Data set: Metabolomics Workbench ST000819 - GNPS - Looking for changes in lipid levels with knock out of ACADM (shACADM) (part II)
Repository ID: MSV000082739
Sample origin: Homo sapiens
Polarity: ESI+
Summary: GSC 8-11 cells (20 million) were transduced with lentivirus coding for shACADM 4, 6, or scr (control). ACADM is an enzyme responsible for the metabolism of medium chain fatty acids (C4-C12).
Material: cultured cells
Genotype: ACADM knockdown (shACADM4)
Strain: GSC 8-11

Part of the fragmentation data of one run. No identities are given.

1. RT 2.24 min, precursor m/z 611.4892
strong (>30%): 295.193 395.313 551.433
medium (5-30%): 355.216 524.375 551.162 594.331 594.357 611.494
weak (<5%): 184.074 313.198 405.077 453.171 491.118 594.385

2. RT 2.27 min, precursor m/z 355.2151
strong (>30%): 295.193
medium (5-30%): 338.341 355.215
weak (<5%): 59.062 296.199 313.206 321.319

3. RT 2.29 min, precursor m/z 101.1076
strong (>30%): 59.063 101.109
medium (5-30%): 55.057 84.090
weak (<5%): 56.061 60.048 82.999

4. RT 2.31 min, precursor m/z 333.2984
strong (>30%): 186.120 242.183 316.255
medium (5-30%): 121.100 131.085 132.089 139.116 140.115 185.113 185.126 241.174 250.106 253.209
weak (<5%): 81.075 93.072 94.073 100.039 122.104 140.111 175.074 298.175 316.148

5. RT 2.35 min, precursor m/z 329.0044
strong (>30%): 98.986 252.994 329.004
medium (5-30%): 59.065 174.992 176.991 208.974 251.001 253.013 270.143 294.214 312.225 312.293
weak (<5%): 82.063 100.071 180.977 209.087 251.014 269.113 312.326

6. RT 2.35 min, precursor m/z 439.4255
strong (>30%): 88.113 439.427
medium (5-30%): 177.107 239.149 240.158 321.209 352.310 422.246 422.271 422.350
weak (<5%): 59.067 88.077 90.065 274.930 379.158 422.375

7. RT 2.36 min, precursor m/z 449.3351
strong (>30%): 59.063 449.340
medium (5-30%): 88.116 366.211 387.012 389.225 432.320

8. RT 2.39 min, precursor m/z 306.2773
strong (>30%): 289.269 306.277
medium (5-30%): 88.114 89.063 95.084 107.072 156.136 177.169 219.185 260.200 271.121 271.153 271.244 288.187 289.125
weak (<5%): 81.068 123.116 135.117 219.160 247.153 289.164 289.208

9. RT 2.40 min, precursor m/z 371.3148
strong (>30%): 59.063 326.298 354.335
medium (5-30%): 97.105 101.063 129.054 259.190 268.264 284.199 311.257 337.306 355.318 371.315
weak (<5%): 62.063 83.046 87.048 101.104 111.044 111.119 147.122 175.148 354.370

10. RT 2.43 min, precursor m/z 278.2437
strong (>30%): 98.976 158.012 278.245
medium (5-30%): 123.086 218.047 218.070 236.136 243.117 261.240
weak (<5%): 88.112 99.007 200.048 218.023 221.109 232.162 236.175 243.086

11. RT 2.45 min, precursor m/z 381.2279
strong (>30%): 193.143 194.147 222.145 223.150 321.209
medium (5-30%): 81.018 94.025 137.078 150.091 151.096 164.102 172.942 178.116 238.140 239.143 260.964 267.141 280.108 335.276 363.308 364.311 381.222

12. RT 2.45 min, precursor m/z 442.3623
strong (>30%): 442.364
medium (5-30%): 59.063 88.114 322.213 407.257
weak (<5%): 58.888 59.084 85.031 89.116 102.128 155.009 253.262 321.206 321.217 327.293 355.349 382.234 382.262 425.221 425.288 425.320 425.361

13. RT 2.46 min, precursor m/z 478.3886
strong (>30%): 88.113 418.167 461.284
medium (5-30%): 88.077 125.110 207.027 221.092 251.184 281.048 355.071 358.234 371.112 377.048 395.212 443.345 461.316

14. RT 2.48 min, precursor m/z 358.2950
strong (>30%): 341.091
medium (5-30%): 135.119 200.164 228.091 229.041 256.963 341.315
weak (<5%): 69.072 88.113 98.978 121.100 145.100 165.123 199.154 215.025 216.159 247.062 296.294 341.199 341.224 341.242 341.264

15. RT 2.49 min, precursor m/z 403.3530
strong (>30%): 403.351
medium (5-30%): 200.165 216.216 280.949 314.305 368.284
weak (<5%): 59.074 85.032 129.017 135.127 199.127 244.188 254.956 298.978 343.196 367.324 386.340

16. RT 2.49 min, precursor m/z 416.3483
strong (>30%): 59.064 416.346
medium (5-30%): 399.247 399.321
weak (<5%): 55.058 88.113 199.070 381.322 398.311 399.204 399.351

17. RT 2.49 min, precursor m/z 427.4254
strong (>30%): 74.098 427.421
medium (5-30%): 102.130 336.320 349.036
weak (<5%): 59.061 83.090 100.108 101.112 185.116 354.344 364.376 367.182 410.358

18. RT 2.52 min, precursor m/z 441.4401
strong (>30%): 88.113 441.438
medium (5-30%): 88.078 321.207 381.233
weak (<5%): 322.213 336.335 354.333 354.343 383.297 383.312 423.353

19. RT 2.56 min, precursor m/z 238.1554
strong (>30%): 196.142 221.150 238.155
medium (5-30%): 81.075 84.083 87.044 88.115 95.084 98.978 99.982 137.036 147.118 153.085 154.095 155.083 155.119 193.156 196.104 196.111 196.915 203.181 221.190

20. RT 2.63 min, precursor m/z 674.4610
strong (>30%): 527.298 545.308 674.453
medium (5-30%): 267.121 323.189 415.171 415.181 433.186 471.228 489.248 583.354 601.370 639.440 657.437
weak (<5%): 184.072 323.171 550.196 601.328 601.408 639.387 639.417 657.308

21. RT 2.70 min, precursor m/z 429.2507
strong (>30%): 295.192 429.251
medium (5-30%): 369.229
weak (<5%): 309.208 310.309 313.200

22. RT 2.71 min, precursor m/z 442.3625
strong (>30%): 59.064 442.363
medium (5-30%): 88.113 327.291 384.307 407.252 407.358
weak (<5%): 102.125 117.090 118.121 123.114 155.012 197.090 253.248 285.229 322.213 337.315 352.327 382.233 383.329 425.186 425.359

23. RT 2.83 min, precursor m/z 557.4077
strong (>30%): 133.086 371.230 372.096 372.229 373.095 374.098 540.301 548.894
medium (5-30%): 89.061 177.113 221.149 223.065 313.321 353.216 357.332 358.063 540.158 540.260 540.409 540.423 540.452 548.914

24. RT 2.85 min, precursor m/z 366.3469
strong (>30%): 59.064 279.092 366.347
medium (5-30%): 88.113 349.240 349.295
weak (<5%): 88.122 107.051 201.043 223.104 237.146 255.164 282.170 307.186 331.215 331.247

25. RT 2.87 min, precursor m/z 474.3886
strong (>30%): 88.113
medium (5-30%): 88.077 89.117
weak (<5%): 59.065 439.342 439.377 457.401

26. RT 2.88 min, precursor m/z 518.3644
strong (>30%): 132.137 133.140 159.064 381.299 518.362
medium (5-30%): 132.114 133.102 441.319 483.354 483.374 501.269
weak (<5%): 86.102 88.117 102.132 132.081 245.137 324.096 458.302 459.235 483.332 501.318 501.412

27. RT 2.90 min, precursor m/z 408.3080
strong (>30%): 221.174 250.176 266.171 408.307
medium (5-30%): 81.020 94.027 150.088 164.103 178.119 192.134 206.150 220.165 222.181 248.161 362.301 406.291
weak (<5%): 136.073 149.022 249.170 278.207

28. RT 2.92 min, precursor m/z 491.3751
strong (>30%): 409.309 482.857 491.372
medium (5-30%): 89.063 133.084 177.111 221.173 222.175 250.173 251.178 267.178 313.311 363.307 370.730 407.285 474.402
weak (<5%): 207.097 265.160 362.226 407.308 408.307 474.330

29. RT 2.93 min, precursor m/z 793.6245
strong (>30%): 408.306 793.622
medium (5-30%): 221.174 250.176 266.171 362.301 406.290
weak (<5%): 220.166 222.181 249.169

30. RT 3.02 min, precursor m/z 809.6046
strong (>30%): 424.279
medium (5-30%): 237.148
weak (<5%): 266.151 422.264
